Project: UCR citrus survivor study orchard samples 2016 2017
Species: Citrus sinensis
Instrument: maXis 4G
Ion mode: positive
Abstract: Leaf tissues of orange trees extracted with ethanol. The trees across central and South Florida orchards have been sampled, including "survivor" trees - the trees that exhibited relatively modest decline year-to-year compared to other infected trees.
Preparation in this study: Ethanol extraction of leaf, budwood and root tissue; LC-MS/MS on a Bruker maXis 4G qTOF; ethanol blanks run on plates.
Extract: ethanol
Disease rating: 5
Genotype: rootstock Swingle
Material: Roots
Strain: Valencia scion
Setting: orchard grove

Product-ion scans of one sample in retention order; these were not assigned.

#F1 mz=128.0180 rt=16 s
strong (>30%): 128.0159
medium (5-30%): 126.0398 124.0193 118.0278 116.0280 115.0120 111.0512 111.0125 110.0036 105.0032 102.0552 84.0812 84.0424 82.0128
weak (<5%): 109.0241

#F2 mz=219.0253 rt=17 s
strong (>30%): 219.0238
medium (5-30%): 208.0204 199.0581 198.0532 197.0337 193.0332 190.9877 174.0454 173.0944 172.0975 156.0978 145.1025 143.1088 142.9339 128.0719 126.0863 118.0857 110.9748 104.1067 87.0432 86.0289

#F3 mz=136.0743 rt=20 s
strong (>30%): 136.0730
medium (5-30%): 134.0590 119.0480 118.0643 107.0497 91.0536 89.0206
weak (<5%): 133.0508 120.0512 120.0261 118.0426 117.0137 110.0706 108.0578 106.0621 105.0324 94.0395 92.0590 79.0518

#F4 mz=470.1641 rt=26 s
strong (>30%): 182.0793
medium (5-30%): 261.0574 183.0843 165.0528 147.0427 136.0745 127.0367
weak (<5%): 285.1506 262.0616 262.0134 231.0494 220.9701 217.0640 205.0796 167.0672 166.0586 137.0777 132.0998 123.0442 119.0484 86.0959 85.0633

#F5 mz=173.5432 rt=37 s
strong (>30%): 171.0419
medium (5-30%): 170.9957 163.9579 162.9878 162.0349 158.9984 157.0438 156.9444 151.0187 150.0143 143.0332 133.0203 132.0020 128.0234 127.9838 119.0178 110.9721 110.0690 110.0371 109.0268 99.0912 97.0240

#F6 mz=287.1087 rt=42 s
strong (>30%): 287.1061
medium (5-30%): 279.0552 268.9471 267.0528 265.1494 263.9842 263.8979 262.0597 254.0435 247.9337 246.1217 244.9371 244.0675 216.9366 203.0553 200.0813 189.0395 185.9557 168.0607 150.0881 127.0401 85.0257

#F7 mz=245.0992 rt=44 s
strong (>30%): 245.1006
medium (5-30%): 229.0784 223.0643 219.1527 191.0325 190.0645 189.0545 177.9739 131.0519 83.0474
weak (<5%): 238.8855 215.8766 209.0424 201.1053 197.9132 175.0426 134.9895 122.0619 101.0521 81.0694

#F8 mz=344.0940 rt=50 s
strong (>30%): 344.0935 138.0522
medium (5-30%): 182.0415
weak (<5%): 327.1600 322.2281 301.0946 300.9034 295.0772 274.0545 264.9151 212.9182 185.0407 169.9849 163.0717 160.0714 152.0429 145.0477 140.0582 139.0499 138.0190 120.0580 101.0737

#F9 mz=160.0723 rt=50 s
strong (>30%): 160.0737 116.0692
medium (5-30%): 158.0097 149.9913 141.9600 137.9709 133.9758 132.0794 115.0535 113.9620
weak (<5%): 153.9553 131.9596 118.9384 116.9425 114.9690

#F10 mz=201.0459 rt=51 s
strong (>30%): 199.0211 190.0344 189.0480 184.9667 181.0029 176.9755 170.9981 168.0468 161.0062 156.0644 154.0117 143.0007 135.9968 116.0672 112.9942 110.9748 98.9757
medium (5-30%): 191.0191 177.9680 156.9763 156.0993 105.0301

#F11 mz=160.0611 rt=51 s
strong (>30%): 116.0685
medium (5-30%): 158.0095 149.9868 141.0871 141.0514 132.0820 125.0600 117.9564 117.0698 117.0573 114.9707 114.0497 99.0009 97.9671

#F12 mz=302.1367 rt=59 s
strong (>30%): 302.1371
medium (5-30%): 288.9219 286.0224 284.1233 259.0966 256.1341 250.9442 238.8278 226.9944 218.0656 210.0909 205.9361 201.0599 184.0766 182.0964 181.0860 176.0663 168.0795 156.0734 155.0464 145.0303 110.0153

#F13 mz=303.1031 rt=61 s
strong (>30%): 303.1047 301.1242 301.0507 281.9164 269.9234 259.0912 244.0731 234.9867 210.0898 182.0951 181.0818
medium (5-30%): 274.9777 260.0040 259.0638 245.1213 239.0435 226.1206 212.0701 210.0725 203.0617 200.0749 162.0671

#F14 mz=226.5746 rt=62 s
strong (>30%): 225.0714 215.0678 187.0389 184.9696 175.0375 85.0273
medium (5-30%): 214.0600 211.0398 197.0581 186.9595 186.0645 186.0339 185.9744 179.9482 177.0129 174.9830 159.0432 155.0847 138.9598 129.0544 128.0604 84.9595

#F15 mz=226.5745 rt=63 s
strong (>30%): 225.0722 215.0756 214.9910 214.0483 209.0899 207.0772 206.0627 202.9763 201.0914 187.0630 184.9702 175.0375 171.0407 162.9653 157.9854 139.9901 127.0395 85.0280
medium (5-30%): 216.9787 159.0379 131.0616 121.0293

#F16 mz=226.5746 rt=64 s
strong (>30%): 225.0326 215.0752 187.0421 184.9685 175.0358 168.9567 121.0246
medium (5-30%): 213.0564 204.9522 202.0077 200.0451 197.0491 186.9881 167.0678 166.9606 163.0335 160.9707 153.0149 131.0474 122.0667 110.9728 83.0489

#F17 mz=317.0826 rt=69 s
strong (>30%): 317.0823
medium (5-30%): 315.0690 273.0923 224.0566 196.0646 195.0640 155.0333 153.0526 149.0575
weak (<5%): 307.8783 296.8239 291.0862 283.0695 259.0980 257.1143 250.9339 246.0765 215.0063 176.9492 165.0166 139.0437 90.9739

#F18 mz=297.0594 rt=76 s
strong (>30%): 105.0308
medium (5-30%): 278.9052 257.0480 256.0394 254.0821 253.1207 231.0444 225.0101 220.0829 214.0807 213.0833 208.0659 203.0320 197.1231 192.0640 169.0844 165.0395 160.9315 150.0990 147.0205 138.0850 86.0980

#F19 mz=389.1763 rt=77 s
strong (>30%): 389.1756
medium (5-30%): 387.1632 321.0990 203.0779 163.0420
weak (<5%): 387.1338 375.0941 341.0660 284.0660 269.1003 259.0012 255.9895 253.0732 243.0175 229.0053 203.0532 195.0643 166.0838 154.0456 140.0332 122.0681 84.0795

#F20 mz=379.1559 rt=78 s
strong (>30%): 379.1553
medium (5-30%): 220.0956
weak (<5%): 377.2094 341.1459 280.0438 275.0921 253.0837 241.9981 233.1500 233.0196 221.0940 217.0960 215.1162 215.0099 211.0541 202.0817 200.0660 169.0237 156.0803 151.0380 147.0407 124.0435

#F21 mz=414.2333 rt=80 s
strong (>30%): 414.2328 254.0983 155.0811 137.0583 127.0856
medium (5-30%): 412.1428 412.0714 285.1765 268.1604 255.1064 249.0572 240.1725 211.1372 192.0990 175.0604 165.0913 157.0503 151.0727 147.0737 139.0407 136.0573 130.0509

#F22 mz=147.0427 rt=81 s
strong (>30%): 147.0413
medium (5-30%): 142.0262 133.0310 131.0646 124.0103 119.0507 118.0676

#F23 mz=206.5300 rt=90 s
strong (>30%): 195.0189 188.0679 187.1452 187.0590 180.1145 174.9818 160.0617 158.0561 144.0743 128.9873 105.0304 98.9729
medium (5-30%): 189.0779 178.0303 177.0635 175.0190 147.0447 132.0411 125.0916

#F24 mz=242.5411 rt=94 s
strong (>30%): 239.0509 230.0408 188.0624 177.0545 176.9998 147.1001 107.0467
medium (5-30%): 237.0232 223.0292 215.0683 210.0632 198.0598 196.0299 189.0570 183.0515 173.1338 164.9965 163.9751 155.0309 154.0210 133.1004 119.0816

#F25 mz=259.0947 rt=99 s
strong (>30%): 259.0938
medium (5-30%): 234.9410 230.0415 229.0464 227.0710 205.0471 194.0522 161.0591
weak (<5%): 244.0703 239.0703 237.2374 231.0853 218.9652 217.0928 217.0636 210.9872 206.0458 198.0644 195.0704 189.0537 129.0973 95.0471

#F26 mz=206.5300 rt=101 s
strong (>30%): 105.0325
medium (5-30%): 204.0582 204.0293 195.0114 187.0942 184.9692 178.0895 178.0554 174.9904 173.9777 160.9968 154.0665 146.0826 143.9884 138.9699 132.9799 120.0524 116.9853 115.9716 107.0800 106.0321 84.9569

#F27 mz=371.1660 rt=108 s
strong (>30%): 371.1657 177.0497
medium (5-30%): 369.1590 351.1411 335.0788 327.1563 325.0664 231.1368 228.0299 217.0787 203.0227 198.0817 195.0664 175.0403 165.0560 145.0274 125.0577 119.0444 113.0583 106.0260 105.0323 101.0560

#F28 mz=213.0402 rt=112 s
strong (>30%): 213.0407 121.0642
medium (5-30%): 210.1189 210.0680 203.0684 202.9852 201.0278 196.0532 195.0761 195.0135 194.0680 179.0437 178.0010 169.0775 162.0061 158.9960 156.0376 144.9724 143.9945 139.0781 91.0536 84.9595

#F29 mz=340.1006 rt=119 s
strong (>30%): 178.0487
medium (5-30%): 340.1014 338.1017 334.0908 318.0559 275.0485 267.0713 179.0523 177.0545 177.0068 147.0428
weak (<5%): 330.1199 323.0927 303.1054 298.1156 216.0252 209.0385 165.1025 163.1472 163.0656 127.0374 85.0266

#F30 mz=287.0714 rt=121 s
strong (>30%): 287.0714 207.0697
medium (5-30%): 274.0681 274.0467 268.1326 265.0577 264.8996 261.0281 254.0472 250.9072 245.0696 244.9404 235.0873 229.0805 228.0981 221.0392 175.0347 170.0367 162.9924 120.0472 93.0683 85.0311

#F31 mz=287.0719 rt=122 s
strong (>30%): 287.0695
medium (5-30%): 285.0065 273.0752 269.1391 265.1838 265.0573 251.0288 246.0792 244.9422 244.9255 231.0542 226.0620 219.0170 188.9741 184.0630 183.0629 165.0540 164.1534 162.0549 159.0311 141.9467 130.0624

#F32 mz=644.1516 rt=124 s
strong (>30%): 644.1474 629.1483 611.1427 557.1257 487.1182 441.0558 385.0997
medium (5-30%): 641.3809 630.1412 561.0817 475.1219 459.0559 452.1031 449.0758 439.0910 421.0960 382.3045 369.0300 280.0888 267.9301 193.0450 151.0386

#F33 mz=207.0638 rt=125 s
strong (>30%): 184.0424 120.0802
medium (5-30%): 207.0627 188.0710 175.0404 175.0197 164.0274 147.0412 146.0582 121.0816 118.0634 84.9586
weak (<5%): 188.1542 185.0411 167.0278 162.9881 157.0417 153.0413 142.0380 140.0397 119.0508 109.1015

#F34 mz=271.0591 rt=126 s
strong (>30%): 271.0580 202.0845 120.0793
medium (5-30%): 264.0520 256.1262 252.0847 246.0415 240.0528 238.0749 222.0446 220.0615 207.0806 206.0784 202.0538 196.0628 188.0676 172.0772 166.0833 162.0882 146.0591 144.0789 121.0825

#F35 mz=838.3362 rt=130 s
strong (>30%): 838.3399
medium (5-30%): 836.3298 810.3517 674.2537 655.3155 528.2225 442.1631 432.1974 415.1684 400.1151 372.1605 371.0836 339.1091 313.1212 228.1051 225.0928 211.0927 197.1016 194.0499 193.0493 181.0909 177.0506

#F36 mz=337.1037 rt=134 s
strong (>30%): 337.1024
medium (5-30%): 328.1021 327.1862 314.0870 295.0580 285.1604 281.0700 279.0171 272.0684 266.0506 252.1972 239.0938 236.0409 234.9911 227.0603 219.0297 197.0227 177.0529 175.0397 172.0776 168.1045 75.0444

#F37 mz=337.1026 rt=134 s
strong (>30%): 337.1070
medium (5-30%): 326.0413 325.0984 314.0782 313.0963 305.0800 305.0498 304.1033 296.0709 294.9275 281.0691 272.0558 263.0582 237.0271 235.0795 232.0776 178.0564 177.0554 175.0633 165.0919 145.0291 133.0264

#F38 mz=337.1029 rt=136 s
strong (>30%): 337.1017 231.0507 127.0370 91.0529 81.0314
medium (5-30%): 325.1141 317.1169 308.8484 306.1012 305.0728 303.0968 266.0327 246.9662 237.0250 234.0697 199.0804 181.0596 177.0054 139.0804 127.0183 109.0253 95.0584

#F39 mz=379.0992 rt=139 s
strong (>30%): 379.1023 131.0815
medium (5-30%): 377.2180 377.1189 369.0664 335.0666 329.1057 309.0488 279.1575 269.0602 254.2203 238.0851 236.7557 215.1367 203.0363 189.0617 177.0548 146.0586 145.0975 117.0657 115.0509 109.0301

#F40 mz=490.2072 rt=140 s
strong (>30%): 490.2037 177.0531
medium (5-30%): 488.2167 487.2185 471.2084 443.2057 425.1925 421.1819 321.0975 207.0635 178.0565 152.1048 145.0284 121.0639 95.0472
weak (<5%): 472.2047 453.1811 444.2028 383.1886 165.0873 161.0584 121.1029

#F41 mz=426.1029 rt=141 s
strong (>30%): 426.1005 178.0493
medium (5-30%): 423.0898 415.1105 407.1095 406.0959 405.0923 404.9006 263.0970 219.0159 182.0847 179.0513 177.0512 159.0252 132.0413
weak (<5%): 391.7972 350.1088 331.2069 268.0771 232.1085 130.0623 85.0263

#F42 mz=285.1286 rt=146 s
strong (>30%): 285.1288
medium (5-30%): 252.0545 203.0211 181.0470
weak (<5%): 271.0434 263.0579 261.0671 258.0826 254.0617 253.0480 234.9478 223.0530 222.0322 221.0317 195.0978 182.0556 177.0038 161.0099 159.0356 137.1198 124.9887 85.0240

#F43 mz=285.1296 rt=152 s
strong (>30%): 285.1310
medium (5-30%): 276.0549 240.0604 237.0233
weak (<5%): 283.0616 273.0917 272.0645 267.0865 259.0130 246.1024 242.9891 228.0915 227.0836 224.0506 184.0828 182.9994 175.0270 165.0637 163.1434 161.0775 159.0633 98.9751

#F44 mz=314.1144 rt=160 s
strong (>30%): 296.1294 147.0429
medium (5-30%): 303.1252 303.0953 297.1283 296.1011 282.0935 282.0663 260.0968 259.0852 227.0794 221.0664 214.0682 209.0838 192.0543 190.0838 185.0660 176.1087 161.0615 149.0585 148.0443 107.0449

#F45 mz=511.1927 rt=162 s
strong (>30%): 511.1896
medium (5-30%): 493.1792 473.2022 471.1896 447.9518 424.1233 415.1685 397.1633 360.1671 350.1614 341.1751 281.1286 269.1245 252.0809 216.0748 201.0272 181.8839 177.0473 167.1055 163.0397 127.0384 97.0618

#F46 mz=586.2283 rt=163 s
strong (>30%): 586.2270 380.1692
medium (5-30%): 381.1761 218.1169 207.0635 175.0375
weak (<5%): 409.0729 382.1776 336.1453 260.1266 233.0283 228.1019 219.1205 209.0766 200.1065 199.0319 178.0561 177.0519 174.0893 147.0422 145.0269 119.0479

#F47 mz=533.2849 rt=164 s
strong (>30%): 533.2850 207.0640
medium (5-30%): 531.1203 369.1190 355.1206 351.1046 337.1064 305.0788 249.0936 208.0676 201.0555 177.0528 175.0368 160.0741 147.0432
weak (<5%): 531.2943 489.2188 290.0587 277.0836 225.0666 161.0583 119.0478

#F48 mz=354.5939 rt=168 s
strong (>30%): 343.0877 334.0859 325.0763 303.0856 219.0175 177.0525 153.0156
medium (5-30%): 345.0836 337.1070 329.0167 319.0247 304.0881 303.0569 301.0753 285.0648 262.0623 259.0466 255.0042 237.0224 202.9779 185.0093 143.0033

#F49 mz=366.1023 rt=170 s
strong (>30%): 343.0845 334.0812 325.0751 303.0855 207.0644 177.0543 153.0169
medium (5-30%): 359.0386 344.0884 335.0950 326.0809 304.0922 237.0284 219.0125 203.0217 201.0083 175.0371 161.0095 158.9975 147.0435 143.0033 85.0283

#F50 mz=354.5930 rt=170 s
strong (>30%): 343.0877 334.0817 325.0741 303.0856 201.0527 177.0524 153.0174
medium (5-30%): 344.1049 338.3589 337.1115 336.0698 237.0284 209.0914 208.0640 207.0551 203.0215 185.0096 179.0311 177.0316 145.0255 137.0608 124.9897

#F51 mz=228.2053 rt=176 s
strong (>30%): 228.2033 183.1503 156.1365
medium (5-30%): 221.0637 211.0706 201.0530 199.0358 187.0434 186.9782 186.0188 185.1546 181.9551 176.8983 175.0485 175.0347 158.0109 156.0803 155.0014 143.0520 140.0020 135.0002 123.1145

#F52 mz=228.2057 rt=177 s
strong (>30%): 228.2052 183.1458
medium (5-30%): 221.0801 217.0475 214.0639 213.0515 203.0761 191.0185 187.0748 186.9529 185.9668 184.1544 183.0913 175.0383 167.0739 158.0735 156.1343 155.0731 146.9586 136.8466 119.1573 95.0846

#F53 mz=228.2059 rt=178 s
strong (>30%): 228.2092 187.0778 187.0354 183.1455 175.0379
medium (5-30%): 211.0750 210.0902 204.9721 201.0500 197.0186 188.0763 181.0797 173.0580 169.0439 159.0413 158.9941 156.1366 155.0673 150.1353 138.0628 113.0541 98.9762

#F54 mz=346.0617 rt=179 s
strong (>30%): 346.0653 332.0484 317.0295
medium (5-30%): 331.9988 324.2653 324.0696 321.0488 307.0156 303.0931 301.0337 293.1008 283.0570 272.0233 263.0069 261.0293 259.0472 245.1216 219.0140 177.0547 173.1007 170.9878 124.9926

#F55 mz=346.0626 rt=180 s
strong (>30%): 346.0642 333.0659 332.0453 324.0606 303.0255 289.0292 279.0476 274.0384 261.0369
medium (5-30%): 333.0504 328.1573 297.0467 283.0495 282.9829 279.0884 253.0418 237.0240 235.0607 207.0617 196.0806 174.0589 121.0647

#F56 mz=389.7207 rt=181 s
strong (>30%): 389.7203
medium (5-30%): 376.2295 375.7259 354.2031 340.7093 340.1998 195.1140 159.0875 86.0942
weak (<5%): 381.7013 381.2006 377.0849 367.0739 341.2010 310.9091 304.0827 265.1549 254.1574 237.1344 195.0176 194.1234 130.0653

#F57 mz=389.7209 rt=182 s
strong (>30%): 389.7203
medium (5-30%): 376.2200 375.7198 367.0892 354.2096 351.2061 341.1954 340.7025 340.2064 340.1773 316.1409 306.1910 282.1236 254.1559 177.0091 165.0878 161.0993 130.0638 86.0951
weak (<5%): 381.7139 275.1448 159.0937

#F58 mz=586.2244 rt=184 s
strong (>30%): 586.2280 380.1688 207.0636
medium (5-30%): 502.2076 420.1166 409.0739 381.1700 336.1405 277.1368 218.1158 208.0677 200.1046 199.0362 177.0548 175.0378 174.0887 173.0827 137.0569
weak (<5%): 570.2530 339.0686 265.1360 157.0381

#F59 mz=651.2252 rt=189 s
strong (>30%): 347.0731
medium (5-30%): 472.1546 471.1511 385.1243 348.0787 332.0474 223.0557 207.0638 205.0460 167.0678 137.0585 127.0364
weak (<5%): 484.1667 386.1207 367.1021 271.0825 264.0692 217.0453 163.0612 162.0507 145.0502 85.0259

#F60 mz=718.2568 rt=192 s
strong (>30%): 387.1413 209.0768 191.0710 151.0393
medium (5-30%): 417.1474 380.1048 369.1184 355.1211 351.1208 337.1089 312.0901 263.0934 233.0743 229.0851 207.0626 197.0946 177.0589 167.0728 163.0769 149.0624 145.0265 137.0592

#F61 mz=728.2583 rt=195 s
strong (>30%): 530.1628 500.1507 468.1224 353.1024 153.0528
medium (5-30%): 532.1992 531.1713 387.1435 383.1135 365.0943 339.0669 325.1035 321.0799 273.1024 229.1433 222.0697 207.0617 177.0507 151.0741 147.0424 137.0579 131.0477

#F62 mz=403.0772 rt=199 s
strong (>30%): 403.0807 317.0648
medium (5-30%): 394.0174 391.0370 385.0651 372.0842 352.0640 350.0919 339.0730 327.0526 319.0735 318.0698 317.0277 309.0607 302.0415 279.0355 261.0253 258.0529 231.0181 201.0087 148.9942 105.0302

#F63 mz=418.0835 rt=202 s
strong (>30%): 387.0873 347.0813 332.0489
medium (5-30%): 418.0849 401.0874 399.0827 396.0912 376.0695 367.0573 365.0400 357.0971 315.0617 306.0529 300.0832 275.0507 262.0681 234.0464 223.1122 195.0554 190.0803 167.0719 79.0515
